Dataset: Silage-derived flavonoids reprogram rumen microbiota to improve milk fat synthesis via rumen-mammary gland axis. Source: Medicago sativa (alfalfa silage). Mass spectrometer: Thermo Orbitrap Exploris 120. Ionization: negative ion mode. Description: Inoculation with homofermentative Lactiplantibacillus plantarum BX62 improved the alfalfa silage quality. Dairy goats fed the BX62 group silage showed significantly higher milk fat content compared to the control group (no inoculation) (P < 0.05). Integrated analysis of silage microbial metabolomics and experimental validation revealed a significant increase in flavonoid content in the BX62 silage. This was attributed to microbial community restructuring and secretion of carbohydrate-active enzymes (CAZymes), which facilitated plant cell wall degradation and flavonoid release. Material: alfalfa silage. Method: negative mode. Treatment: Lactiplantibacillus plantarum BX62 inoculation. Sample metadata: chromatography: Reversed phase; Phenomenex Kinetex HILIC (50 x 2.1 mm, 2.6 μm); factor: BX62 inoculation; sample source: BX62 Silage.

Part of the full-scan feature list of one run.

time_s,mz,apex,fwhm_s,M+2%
251,329.1510,1.1e6,2,-
251,453.1782,2.0e6,6,-
251,273.2061,2.0e6,5,-
251,641.4018,2.0e6,3,-
251,209.1538,1.8e6,3,-
251,513.2310,1.6e6,7,-
251,372.2296,1.4e6,5,-
251,215.1644,1.3e6,3,-
251,233.1536,1.2e6,4,-
251,367.1638,1.2e6,5,-
251,223.1695,1.2e6,3,-
251,545.2252,1.0e6,13,-
251,372.2013,2.3e6,9,-
251,499.7547,1.4e6,9,-
251,421.2191,1.2e6,5,-
251,299.1851,1.2e6,7,-
251,605.4036,1.1e6,3,-
251,360.0341,1.0e6,3,-
252,619.4194,8.1e6,4,-
252,253.1799,7.6e6,4,-
252,255.2319,3.3e6,124,-
252,339.1799,2.8e6,5,-
252,235.0966,2.5e6,5,-
252,414.2197,1.9e6,7,-
252,345.6995,1.8e6,6,-
252,1027.4684,1.4e6,4,-
252,134.8941,1.2e6,14,-
252,520.2401,7.9e6,6,-
252,391.2086,3.0e6,5,-
252,197.1174,2.2e6,5,-
252,283.0408,1.9e6,6,-
252,485.7390,1.7e6,4,-
252,959.6062,1.0e6,5,-
253,323.2213,1.8e6,5,-
253,643.4170,1.7e6,3,-
253,440.2217,1.6e6,3,-
253,367.1927,1.1e6,5,-
253,458.2898,1.1e6,5,-
253,299.2217,1.0e6,5,-
253,735.3936,8.0e6,5,15
